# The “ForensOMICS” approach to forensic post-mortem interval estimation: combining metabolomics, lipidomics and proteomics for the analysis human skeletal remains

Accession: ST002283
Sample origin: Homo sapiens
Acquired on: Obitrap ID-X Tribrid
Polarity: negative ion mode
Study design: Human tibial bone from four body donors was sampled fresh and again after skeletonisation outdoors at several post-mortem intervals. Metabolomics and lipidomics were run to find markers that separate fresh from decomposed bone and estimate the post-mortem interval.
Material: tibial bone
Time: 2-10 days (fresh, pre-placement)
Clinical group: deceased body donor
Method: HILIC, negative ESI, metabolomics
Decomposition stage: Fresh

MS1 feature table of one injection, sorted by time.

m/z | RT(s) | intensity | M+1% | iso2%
442.892 | 676 | 1.2e5 | - | -
823.616 | 676 | 8.5e4 | - | -
632.806 | 676 | 3.0e4 | - | -
409.289 | 677 | 4.3e4 | - | -
720.407 | 677 | 3.5e4 | - | -
988.696 | 677 | 3.0e4 | - | -
368.245 | 678 | 1.4e5 | - | -
706.816 | 678 | 4.7e4 | - | -
810.707 | 678 | 4.6e4 | 51 | -
692.778 | 678 | 3.0e4 | - | -
836.723 | 679 | 1.2e5 | 75 | 50
820.736 | 679 | 9.5e4 | 45 | 21
636.821 | 679 | 4.0e4 | - | -
394.261 | 679 | 9.8e4 | 21 | -
702.806 | 679 | 5.5e4 | - | -
855.557 | 679 | 5.2e4 | - | -
606.321 | 679 | 5.0e4 | - | -
834.754 | 679 | 4.5e4 | 46 | -
933.572 | 679 | 3.0e4 | - | -
909.677 | 680 | 1.5e5 | - | -
825.584 | 680 | 1.3e5 | - | -
822.611 | 680 | 9.3e4 | - | -
945.643 | 680 | 8.3e4 | 59 | -
894.649 | 680 | 6.7e4 | - | -
863.741 | 680 | 4.9e4 | 68 | -
936.696 | 680 | 3.9e4 | - | -
845.633 | 680 | 3.7e4 | - | -
1035.676 | 680 | 3.2e4 | 59 | -
833.562 | 680 | 2.9e4 | - | -
865.586 | 680 | 1.3e5 | - | -
439.281 | 680 | 9.6e4 | - | -
991.636 | 680 | 4.3e4 | - | -
993.635 | 680 | 2.9e4 | - | -
911.677 | 681 | 1.0e5 | - | -
903.598 | 681 | 4.1e4 | - | -
852.602 | 681 | 3.2e4 | 84 | -
910.679 | 681 | 1.1e5 | - | -
944.620 | 681 | 5.8e4 | - | -
895.652 | 681 | 5.6e4 | - | -
1034.676 | 681 | 3.7e4 | - | -
700.794 | 681 | 3.1e4 | - | -
783.724 | 682 | 3.2e4 | - | -
738.695 | 682 | 3.2e4 | - | -
812.731 | 683 | 4.0e4 | 63 | -
782.721 | 684 | 4.3e4 | - | -
577.864 | 684 | 2.9e4 | - | -
634.819 | 686 | 6.7e4 | - | -
848.809 | 686 | 3.5e4 | - | -
750.695 | 686 | 3.1e4 | 60 | -
566.832 | 687 | 6.5e4 | - | -
526.848 | 687 | 3.7e4 | - | -
564.818 | 687 | 3.7e4 | - | -
374.905 | 688 | 1.1e5 | - | -
426.846 | 690 | 4.6e4 | - | -
386.860 | 690 | 3.2e4 | - | -
360.856 | 690 | 2.8e4 | - | -
822.752 | 693 | 1.4e5 | 66 | 13
364.876 | 693 | 4.3e4 | - | -
812.723 | 693 | 4.1e4 | 41 | 34
838.738 | 694 | 7.4e4 | 63 | 46
498.845 | 694 | 6.1e4 | - | -
428.843 | 695 | 3.3e4 | - | -
412.121 | 697 | 7.4e4 | - | -
502.853 | 697 | 2.8e4 | - | -
834.654 | 697 | 7.8e4 | - | -
517.297 | 697 | 6.9e4 | - | -
638.829 | 697 | 5.0e4 | - | -
752.711 | 697 | 4.8e4 | 64 | -
379.920 | 697 | 3.8e4 | - | -
796.736 | 698 | 7.7e4 | 53 | -
496.831 | 698 | 3.7e4 | - | -
786.707 | 698 | 3.2e4 | 56 | -
430.858 | 700 | 5.1e4 | - | -
574.846 | 700 | 4.5e4 | - | -
770.793 | 700 | 4.4e4 | - | -
444.889 | 700 | 3.7e4 | - | -
849.628 | 700 | 2.9e4 | - | -
946.647 | 701 | 4.7e4 | 63 | -
871.630 | 701 | 4.7e4 | - | -
936.696 | 701 | 3.6e4 | - | -
844.797 | 701 | 3.0e4 | - | -
826.586 | 701 | 8.4e4 | - | -
978.759 | 701 | 6.3e4 | - | -
912.678 | 701 | 5.3e4 | - | -
362.871 | 701 | 4.0e4 | - | -
832.654 | 701 | 2.8e4 | - | -
895.652 | 702 | 4.9e4 | - | -
432.862 | 702 | 4.5e4 | - | -
502.848 | 703 | 2.8e4 | - | -
827.583 | 704 | 7.9e4 | - | -
776.811 | 704 | 4.4e4 | - | -
944.620 | 704 | 4.1e4 | - | -
998.685 | 704 | 3.7e4 | - | -
1034.676 | 704 | 3.6e4 | - | -
991.636 | 704 | 3.4e4 | 92 | 64
977.757 | 704 | 8.1e4 | - | -
568.835 | 704 | 4.9e4 | - | -
980.761 | 704 | 3.5e4 | - | -
1049.795 | 704 | 2.8e4 | 84 | 82
576.861 | 705 | 1.5e5 | - | -
714.840 | 705 | 3.6e4 | - | -
640.836 | 705 | 8.8e4 | - | -
894.649 | 705 | 7.1e4 | - | -
484.328 | 705 | 3.5e4 | - | -
1091.843 | 705 | 3.5e4 | 87 | 72
366.873 | 705 | 3.0e4 | - | -
896.652 | 705 | 2.8e4 | - | -
874.783 | 706 | 3.5e4 | 55 | -
979.758 | 707 | 5.8e4 | - | -
848.767 | 707 | 9.4e4 | 57 | -
370.242 | 707 | 5.7e4 | - | -
509.350 | 707 | 3.5e4 | - | -
838.738 | 707 | 3.3e4 | - | -
570.842 | 708 | 4.4e4 | - | -
839.742 | 708 | 3.2e4 | 50 | -
833.651 | 708 | 1.3e5 | - | -
506.859 | 708 | 5.2e4 | - | -
512.876 | 708 | 3.7e4 | - | -
988.695 | 708 | 3.4e4 | - | -
822.751 | 708 | 3.3e4 | 56 | -
903.598 | 709 | 4.4e4 | - | -
848.669 | 709 | 3.8e4 | - | -
642.834 | 709 | 3.2e4 | - | -
938.628 | 709 | 8.8e4 | - | -
411.268 | 709 | 6.0e4 | - | -
704.808 | 709 | 3.9e4 | - | -
835.651 | 709 | 3.0e4 | - | -
724.870 | 709 | 2.9e4 | - | -
510.879 | 710 | 1.0e5 | - | -
708.823 | 710 | 6.6e4 | - | -
572.849 | 711 | 1.2e5 | - | -
358.859 | 711 | 4.2e4 | - | -
580.863 | 711 | 3.3e4 | - | -
473.253 | 711 | 3.1e4 | - | -
494.833 | 711 | 5.3e4 | - | -
462.877 | 711 | 3.8e4 | - | -
766.726 | 712 | 3.2e4 | - | -
438.872 | 712 | 5.7e4 | - | -
876.798 | 722 | 3.2e4 | 60 | -
560.883 | 725 | 3.2e4 | - | -
780.742 | 725 | 3.9e4 | 69 | -
492.896 | 727 | 2.8e4 | - | -
426.846 | 727 | 4.5e4 | - | -
630.807 | 727 | 4.1e4 | - | -
636.821 | 727 | 3.8e4 | - | -
411.268 | 728 | 4.5e4 | - | -
831.560 | 728 | 3.6e4 | 64 | -
594.835 | 728 | 3.1e4 | - | -
428.843 | 728 | 2.9e4 | - | -
650.865 | 728 | 1.1e5 | - | -
795.591 | 728 | 1.0e5 | - | -
482.331 | 728 | 7.3e4 | - | -
786.839 | 728 | 3.2e4 | - | -
702.806 | 729 | 4.8e4 | - | -
755.543 | 729 | 3.6e4 | 50 | -
997.683 | 729 | 3.4e4 | - | -
798.592 | 729 | 3.3e4 | 35 | -
530.865 | 729 | 3.2e4 | 62 | -
766.780 | 730 | 2.9e4 | - | -
568.834 | 730 | 4.9e4 | - | -
574.847 | 730 | 4.0e4 | - | -
684.337 | 730 | 3.4e4 | 41 | -
504.862 | 731 | 1.3e5 | 10 | 38
911.677 | 731 | 7.4e4 | - | -
646.853 | 731 | 5.7e4 | - | -
526.848 | 731 | 4.0e4 | - | -
706.816 | 731 | 3.9e4 | - | -
512.876 | 731 | 3.3e4 | - | -
844.797 | 731 | 3.2e4 | - | -
510.879 | 732 | 9.2e4 | - | -
432.862 | 732 | 4.4e4 | - | -
871.630 | 732 | 3.5e4 | - | -
714.840 | 732 | 3.4e4 | - | -
583.882 | 732 | 2.8e4 | - | -
772.794 | 732 | 3.0e4 | - | -
780.822 | 733 | 4.5e4 | - | -
776.810 | 733 | 3.9e4 | - | -
928.829 | 733 | 2.8e4 | - | -
588.895 | 734 | 7.5e4 | - | -
796.594 | 734 | 6.1e4 | - | -
797.590 | 734 | 5.3e4 | - | -
530.368 | 734 | 4.9e4 | - | -
894.649 | 734 | 4.6e4 | 91 | 48
500.849 | 734 | 4.5e4 | - | -
632.806 | 734 | 3.4e4 | - | -
903.599 | 734 | 3.1e4 | 87 | -
869.630 | 734 | 1.4e5 | - | -
576.861 | 734 | 1.4e5 | - | -
640.836 | 734 | 8.7e4 | - | -
483.326 | 734 | 7.3e4 | - | -
712.835 | 734 | 7.2e4 | - | -
498.845 | 734 | 6.8e4 | - | -
718.852 | 734 | 6.5e4 | - | -
945.645 | 734 | 6.0e4 | - | -
562.820 | 734 | 5.5e4 | - | -
560.347 | 734 | 5.4e4 | - | -
954.845 | 734 | 5.4e4 | 57 | -
648.368 | 734 | 5.3e4 | 47 | 51
638.829 | 734 | 4.8e4 | - | -
726.384 | 734 | 4.5e4 | - | -
698.794 | 734 | 4.0e4 | - | -
828.584 | 734 | 3.9e4 | - | -
681.505 | 734 | 3.8e4 | - | -
823.620 | 734 | 3.7e4 | - | -
606.321 | 734 | 3.4e4 | - | -
987.693 | 734 | 3.0e4 | 80 | -
662.823 | 734 | 2.9e4 | - | -
774.803 | 734 | 2.9e4 | - | -
442.892 | 735 | 1.1e5 | - | -
910.680 | 735 | 8.3e4 | - | -
634.819 | 735 | 6.5e4 | - | -
826.586 | 735 | 6.4e4 | - | -
708.823 | 735 | 5.9e4 | - | -
494.833 | 735 | 5.4e4 | - | -
656.882 | 735 | 3.9e4 | - | -
753.544 | 736 | 5.8e4 | 64 | -
580.863 | 736 | 3.1e4 | - | -
936.696 | 736 | 3.0e4 | - | -
439.281 | 737 | 7.9e4 | - | -
508.347 | 737 | 7.5e4 | - | -
578.866 | 737 | 7.4e4 | - | -
566.832 | 737 | 6.8e4 | - | -
827.583 | 737 | 6.4e4 | - | -
370.885 | 737 | 5.8e4 | - | -
496.831 | 737 | 3.8e4 | - | -
464.876 | 737 | 3.6e4 | - | -
704.808 | 737 | 3.5e4 | - | -
409.289 | 737 | 3.3e4 | - | -
441.278 | 737 | 3.0e4 | - | -
484.328 | 737 | 3.0e4 | - | -
644.848 | 738 | 1.2e5 | 15 | -
572.849 | 738 | 1.2e5 | - | -
520.908 | 738 | 1.2e5 | - | -
909.677 | 738 | 1.1e5 | - | -
825.583 | 738 | 1.0e5 | - | -
870.631 | 738 | 8.2e4 | - | -
977.757 | 738 | 6.9e4 | 73 | 59
912.678 | 738 | 4.7e4 | 52 | -
946.648 | 738 | 4.1e4 | - | -
364.876 | 738 | 3.7e4 | - | -
642.834 | 738 | 3.2e4 | - | -
360.856 | 738 | 2.8e4 | - | -
770.793 | 738 | 4.0e4 | - | -
444.889 | 738 | 3.3e4 | - | -
838.780 | 738 | 2.8e4 | - | -
564.818 | 739 | 3.4e4 | - | -
927.761 | 745 | 4.2e4 | 65 | 24
901.746 | 745 | 3.8e4 | 62 | 18
1053.880 | 750 | 1.2e5 | 76 | 26
444.889 | 751 | 3.9e4 | - | -
376.902 | 753 | 3.7e4 | - | -
808.772 | 754 | 3.7e4 | 43 | -
438.872 | 755 | 4.7e4 | - | -
374.905 | 756 | 1.1e5 | - | -
426.846 | 756 | 4.8e4 | - | -
520.908 | 756 | 1.3e5 | - | -
780.822 | 756 | 4.7e4 | - | -
598.852 | 756 | 3.0e4 | - | -
447.907 | 756 | 2.8e4 | - | -
698.794 | 758 | 4.2e4 | - | -
496.831 | 758 | 3.9e4 | - | -
434.860 | 758 | 3.5e4 | - | -
576.861 | 759 | 1.4e5 | 13 | -
708.824 | 759 | 6.9e4 | - | -
956.860 | 759 | 6.8e4 | 68 | 29
358.859 | 759 | 5.0e4 | - | -
660.398 | 759 | 3.3e4 | - | -
526.848 | 759 | 3.3e4 | - | -
560.883 | 759 | 3.2e4 | - | -
626.792 | 759 | 2.9e4 | - | -
572.849 | 759 | 1.3e5 | - | -
588.895 | 759 | 8.4e4 | - | -
712.835 | 759 | 6.8e4 | - | -
502.849 | 759 | 3.1e4 | - | -
774.803 | 760 | 2.8e4 | - | -
412.121 | 760 | 6.9e4 | - | -
530.368 | 760 | 4.9e4 | - | -
458.861 | 760 | 3.3e4 | - | -
759.521 | 760 | 2.8e4 | - | -
510.879 | 761 | 1.0e5 | - | -
508.347 | 761 | 8.7e4 | - | -
640.836 | 761 | 8.6e4 | - | -
930.845 | 761 | 4.6e4 | - | -
574.847 | 761 | 4.3e4 | - | -
500.849 | 761 | 4.3e4 | - | -
364.876 | 761 | 4.3e4 | - | -
642.834 | 761 | 3.9e4 | - | -
1026.688 | 761 | 3.8e4 | - | -
484.328 | 761 | 3.0e4 | - | -
710.821 | 761 | 2.9e4 | - | -
580.863 | 761 | 2.8e4 | - | -
504.862 | 761 | 1.4e5 | - | -
482.331 | 761 | 8.2e4 | - | -
718.852 | 761 | 6.2e4 | - | -
562.820 | 761 | 5.6e4 | - | -
636.821 | 761 | 5.3e4 | - | -
506.859 | 761 | 5.3e4 | - | -
648.368 | 761 | 4.9e4 | - | -
430.858 | 761 | 4.9e4 | - | -
702.806 | 761 | 4.7e4 | - | -
432.862 | 761 | 4.5e4 | - | -
464.876 | 761 | 4.4e4 | - | -
606.321 | 761 | 3.8e4 | 50 | 53
795.591 | 762 | 1.0e5 | 62 | 56
776.810 | 762 | 4.7e4 | - | -
1093.843 | 762 | 4.6e4 | 49 | -
704.808 | 762 | 4.6e4 | - | -
936.696 | 762 | 4.4e4 | 73 | 44
564.818 | 762 | 3.8e4 | - | -
916.669 | 762 | 3.8e4 | 73 | -
865.585 | 762 | 3.6e4 | - | -
686.427 | 762 | 3.1e4 | - | -
362.871 | 762 | 3.0e4 | - | -
945.645 | 763 | 9.7e4 | 64 | 51
394.261 | 763 | 9.3e4 | - | -
483.326 | 763 | 8.9e4 | - | -
439.281 | 763 | 8.6e4 | - | -
753.544 | 763 | 7.1e4 | 68 | -
568.834 | 763 | 4.9e4 | - | -
831.560 | 763 | 4.7e4 | 63 | -
1092.846 | 763 | 4.0e4 | - | -
632.805 | 763 | 3.7e4 | - | -
360.856 | 763 | 3.4e4 | - | -
428.843 | 763 | 3.2e4 | - | -
997.683 | 763 | 3.2e4 | 85 | 60
700.793 | 763 | 3.0e4 | - | -
386.860 | 763 | 3.0e4 | - | -
1027.686 | 763 | 2.8e4 | 74 | -
937.625 | 763 | 1.2e5 | - | -
977.757 | 763 | 1.1e5 | 76 | 60
894.649 | 763 | 7.8e4 | 79 | 36
517.297 | 763 | 6.5e4 | - | -
987.692 | 763 | 5.8e4 | 66 | 39
873.607 | 763 | 5.6e4 | 80 | 25
726.384 | 763 | 5.1e4 | - | -
409.289 | 763 | 4.9e4 | 31 | -
939.626 | 763 | 4.9e4 | - | -
825.583 | 763 | 4.2e4 | 66 | 75
786.839 | 763 | 3.9e4 | - | -
681.505 | 763 | 3.8e4 | - | -
530.865 | 763 | 3.7e4 | 53 | -
649.370 | 763 | 3.3e4 | - | -
912.601 | 763 | 2.8e4 | 63 | -
566.832 | 764 | 7.4e4 | - | -
411.268 | 764 | 6.2e4 | 28 | 31
634.819 | 764 | 5.8e4 | - | -
638.829 | 764 | 5.4e4 | - | -
706.816 | 764 | 4.2e4 | - | -
656.882 | 764 | 4.1e4 | - | -
1005.795 | 764 | 3.8e4 | - | -
466.300 | 764 | 3.4e4 | - | -
512.876 | 764 | 3.4e4 | - | -
991.636 | 764 | 3.1e4 | 99 | -
838.780 | 764 | 3.0e4 | - | -
377.242 | 764 | 2.8e4 | - | -
436.875 | 764 | 1.4e5 | - | -
1091.843 | 764 | 4.6e4 | - | -
1049.796 | 764 | 3.7e4 | 90 | 80
770.793 | 764 | 3.5e4 | - | -
509.350 | 764 | 3.3e4 | - | -
692.777 | 764 | 3.0e4 | - | -
650.366 | 764 | 2.8e4 | - | -
578.866 | 765 | 7.4e4 | - | -
370.885 | 765 | 5.4e4 | - | -
570.841 | 765 | 3.9e4 | - | -
755.543 | 765 | 3.7e4 | - | -
594.836 | 765 | 3.2e4 | - | -
1055.773 | 765 | 2.9e4 | - | -
644.848 | 766 | 1.1e5 | - | -
560.346 | 766 | 6.5e4 | - | -
630.807 | 766 | 4.7e4 | - | -
684.423 | 766 | 4.3e4 | - | -
424.909 | 766 | 3.5e4 | - | -
441.278 | 766 | 3.4e4 | - | -
832.654 | 766 | 3.1e4 | - | -
473.253 | 766 | 2.8e4 | - | -
442.892 | 766 | 1.3e5 | - | -
650.865 | 766 | 1.0e5 | - | -
881.661 | 766 | 7.4e4 | - | -
646.853 | 766 | 5.3e4 | - | -
684.337 | 766 | 4.3e4 | - | -
366.873 | 766 | 3.3e4 | - | -
714.840 | 766 | 2.9e4 | - | -
498.845 | 767 | 5.8e4 | - | -
494.833 | 767 | 5.4e4 | - | -
929.777 | 770 | 3.4e4 | 81 | 30
359.260 | 771 | 3.8e4 | 22 | -
945.645 | 782 | 8.9e4 | 76 | 32
831.652 | 782 | 3.9e4 | - | -
844.797 | 782 | 3.2e4 | - | -
894.649 | 783 | 6.3e4 | 80 | 61
755.544 | 786 | 4.3e4 | - | -
982.675 | 786 | 3.0e4 | - | -
1070.730 | 786 | 2.9e4 | - | -
874.610 | 788 | 3.7e4 | - | -
447.907 | 788 | 3.2e4 | - | -
502.848 | 788 | 3.0e4 | - | -
377.242 | 788 | 3.0e4 | - | -
979.671 | 789 | 9.9e4 | 85 | -
797.590 | 789 | 6.5e4 | - | -
